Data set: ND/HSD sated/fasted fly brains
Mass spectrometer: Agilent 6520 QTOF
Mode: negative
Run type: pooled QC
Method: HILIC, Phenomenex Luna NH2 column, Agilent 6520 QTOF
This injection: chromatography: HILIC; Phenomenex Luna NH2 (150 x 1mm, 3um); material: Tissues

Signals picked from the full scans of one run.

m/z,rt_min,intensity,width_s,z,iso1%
212.912,34.12,8.2e2,42,-,-
354.852,34.12,7.9e2,8,-,-
114.926,34.14,1.1e3,50,-,-
177.042,34.14,1.0e3,12,-,-
150.936,34.16,1.3e3,109,-,-
456.831,34.17,2.1e3,88,-,-
254.904,34.17,9.6e2,8,-,-
354.856,34.17,8.3e2,78,-,-
176.927,34.17,7.5e2,12,-,-
138.941,34.19,1.0e3,25,-,-
227.200,34.19,9.1e2,11,-,-
285.044,34.21,1.0e3,19,-,-
214.913,34.21,9.4e2,24,-,-
535.808,34.22,9.4e2,58,-,-
358.879,34.24,9.4e2,83,-,-
193.054,34.32,1.4e3,74,-,-
380.905,34.32,7.8e2,48,-,-
247.051,34.34,1.3e3,27,-,-
209.936,34.36,7.8e2,7,-,-
285.050,34.37,1.2e3,7,-,-
209.068,34.37,7.4e2,27,-,-
214.913,34.39,1.0e3,42,-,-
285.101,34.41,1.5e3,7,-,-
318.887,34.41,8.0e2,55,-,-
134.973,34.42,1.0e3,15,-,-
294.889,34.42,9.9e2,53,-,-
129.092,34.42,7.6e2,59,-,-
997.014,34.44,1.5e3,191,-,-
691.978,34.44,1.0e3,57,-,-
435.083,34.44,8.1e2,17,-,-
176.929,34.51,9.5e2,31,-,-
138.938,34.52,1.0e3,11,-,-
186.973,34.54,9.6e2,42,-,-
176.045,34.56,2.6e3,117,-,-
958.975,34.56,9.8e2,28,-,-
253.020,34.56,9.0e2,80,-,-
235.181,34.56,8.8e2,75,-,-
177.038,34.59,1.0e3,28,-,-
293.889,34.61,9.4e2,23,-,-
120.036,34.61,7.5e2,5,-,-
233.044,34.62,1.3e3,24,-,-
227.200,34.62,8.8e2,19,-,-
254.905,34.64,7.7e2,17,-,-
288.909,34.66,2.0e3,43,-,-
984.001,34.66,1.4e3,23,-,-
356.997,34.69,7.4e2,10,-,-
257.924,34.74,1.1e3,80,-,-
723.477,34.76,7.4e2,26,1,47
358.879,34.81,1.0e3,38,-,-
94.982,34.82,9.0e2,27,-,-
270.881,34.84,1.8e3,34,-,-
186.974,34.84,9.5e2,54,-,-
958.973,34.91,8.1e2,8,-,-
234.923,34.92,1.7e3,129,-,-
723.979,34.94,7.5e2,79,-,-
880.026,34.97,1.3e3,12,-,-
958.962,34.99,7.7e2,9,-,-
233.048,35.01,1.4e3,8,-,-
374.853,35.04,7.2e2,24,-,-
205.159,35.06,8.6e2,20,-,-
440.871,35.06,7.8e2,58,-,-
137.936,35.09,7.4e2,66,-,-
193.053,35.14,1.2e3,65,-,-
293.890,35.14,9.3e2,30,-,-
364.890,35.16,9.4e2,29,-,-
518.847,35.16,8.1e2,51,-,-
723.480,35.19,7.9e2,7,-,-
270.880,35.21,1.8e3,37,-,-
212.076,35.22,8.5e2,43,-,-
310.901,35.26,1.7e3,75,-,-
285.097,35.26,1.6e3,19,-,-
337.898,35.29,2.2e3,50,-,-
214.913,35.29,1.1e3,34,-,-
235.180,35.29,9.0e2,63,-,-
177.040,35.31,1.1e3,53,-,-
212.914,35.32,9.0e2,23,-,-
152.932,35.32,8.2e2,11,-,-
115.076,35.34,1.3e3,26,-,-
358.879,35.34,9.2e2,38,-,-
254.904,35.36,8.9e2,42,-,-
314.901,35.36,7.8e2,17,-,-
209.071,35.46,7.9e2,6,-,-
395.867,35.47,1.4e3,67,-,-
370.871,35.51,8.3e2,11,-,-
417.076,35.51,8.0e2,8,-,-
293.893,35.52,8.4e2,10,-,-
138.942,35.54,7.4e2,13,-,-
114.926,35.56,9.9e2,75,-,-
120.038,35.57,1.1e3,53,-,-
209.933,35.59,7.9e2,12,-,-
247.049,35.62,1.3e3,17,-,-
193.052,35.62,1.1e3,24,-,-
193.056,35.66,8.6e2,22,-,-
535.805,35.67,7.5e2,13,-,-
259.920,35.69,7.3e2,16,-,-
233.042,35.71,1.4e3,11,-,-
176.926,35.71,1.0e3,12,-,-
257.922,35.71,9.2e2,19,-,-
196.903,35.71,8.6e2,12,-,-
177.041,35.72,1.1e3,7,-,-
